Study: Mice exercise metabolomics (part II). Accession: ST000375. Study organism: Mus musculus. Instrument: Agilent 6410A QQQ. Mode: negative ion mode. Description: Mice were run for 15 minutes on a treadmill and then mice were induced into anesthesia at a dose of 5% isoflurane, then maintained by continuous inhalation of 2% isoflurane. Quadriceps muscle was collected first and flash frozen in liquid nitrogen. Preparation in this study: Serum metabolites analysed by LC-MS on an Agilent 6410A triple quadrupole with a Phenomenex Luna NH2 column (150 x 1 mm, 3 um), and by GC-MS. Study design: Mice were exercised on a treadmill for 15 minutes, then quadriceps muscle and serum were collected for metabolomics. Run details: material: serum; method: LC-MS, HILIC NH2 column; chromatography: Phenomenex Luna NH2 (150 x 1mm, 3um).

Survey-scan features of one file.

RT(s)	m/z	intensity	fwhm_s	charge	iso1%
629	255.027	9.2e2	9	-	-
630	284.268	9.5e2	12	-	-
630	277.132	9.0e2	14	-	-
631	241.225	1.3e3	11	-	-
631	155.952	1.2e3	62	-	-
632	253.025	1.2e3	70	-	-
632	171.106	9.6e2	12	-	-
632	447.273	8.5e2	16	-	-
633	230.992	1.4e3	14	-	-
633	176.934	1.0e3	25	-	-
633	224.169	9.9e2	48	-	-
634	241.219	1.3e3	20	-	-
634	352.041	7.4e2	21	-	-
635	256.240	1.8e3	109	-	-
635	199.174	1.2e3	53	-	-
635	215.097	9.3e2	41	-	-
636	174.063	1.5e3	116	-	-
636	208.939	1.1e3	10	-	-
636	880.023	1.1e3	186	-	-
638	271.092	1.5e3	24	-	-
638	129.095	1.4e3	65	-	-
638	261.133	9.9e2	12	-	-
638	173.045	9.0e2	8	-	-
639	289.079	1.1e3	18	-	-
639	129.058	9.9e2	39	-	-
639	277.131	9.1e2	13	-	-
639	330.982	7.4e2	9	-	-
640	186.979	1.2e3	51	-	-
640	129.061	8.4e2	13	-	-
641	211.073	9.6e2	19	-	-
641	334.149	7.5e2	13	-	-
642	130.997	1.2e3	34	-	-
642	280.990	1.0e3	11	-	-
642	261.138	9.8e2	13	-	-
643	447.273	8.1e2	6	-	-
644	416.273	9.2e2	31	-	-
644	245.107	8.7e2	22	-	-
644	361.191	7.3e2	19	-	-
645	231.091	8.2e2	48	-	-
645	489.284	8.0e2	67	-	-
645	330.987	7.8e2	9	-	-
645	258.928	7.6e2	11	-	-
646	181.003	1.3e3	22	-	-
646	261.061	9.8e2	19	-	-
648	255.030	1.3e3	22	-	-
648	261.134	8.8e2	8	-	-
649	192.072	1.3e3	13	-	-
649	330.983	8.8e2	17	-	-
649	196.999	8.5e2	5	-	-
649	284.270	7.3e2	8	-	-
650	94.985	1.7e3	141	-	-
651	289.077	1.2e3	12	-	-
651	276.945	8.1e2	33	-	-
651	281.255	7.5e2	11	-	-
652	210.921	9.2e2	18	-	-
652	228.935	8.2e2	24	-	-
652	277.129	7.6e2	14	-	-
653	173.048	1.0e3	11	-	-
653	380.978	8.0e2	15	-	-
653	254.909	7.9e2	36	-	-
654	230.990	1.3e3	31	-	-
654	225.086	9.0e2	24	-	-
654	235.117	7.9e2	23	-	-
654	143.074	7.4e2	22	-	-
655	271.089	1.4e3	9	-	-
655	176.933	1.2e3	66	-	-
655	447.270	8.8e2	6	-	-
656	98.958	1.4e3	8	-	-
656	325.028	9.3e2	12	-	-
656	294.907	7.3e2	27	-	-
657	186.977	1.1e3	14	-	-
657	115.045	7.5e2	19	-	-
658	227.205	1.3e3	71	-	-
658	289.081	1.2e3	10	-	-
658	121.034	1.2e3	27	-	-
659	198.971	1.6e3	54	-	-
659	318.155	7.8e2	20	-	-
660	177.043	1.8e3	8	-	-
660	581.362	7.6e2	23	-	-
661	134.977	1.8e3	116	-	-
661	228.938	1.0e3	21	-	-
661	177.992	8.9e2	10	-	-
661	143.074	8.3e2	10	-	-
662	275.113	1.1e3	38	-	-
662	228.934	7.9e2	7	-	-
663	330.989	7.9e2	13	-	-
664	271.092	1.6e3	13	-	-
664	155.954	8.5e2	6	-	-
665	257.054	1.6e3	55	-	-
665	607.391	7.9e2	15	-	-
665	461.292	7.9e2	23	-	-
666	98.956	1.7e3	152	-	-
666	127.006	9.9e2	29	-	-
666	255.028	8.6e2	19	-	-
666	127.043	7.3e2	33	-	-
667	449.285	7.8e2	20	-	-
668	223.029	7.7e2	18	-	-
669	253.024	1.1e3	6	-	-
669	433.291	8.2e2	10	-	-
670	177.044	1.7e3	5	-	-
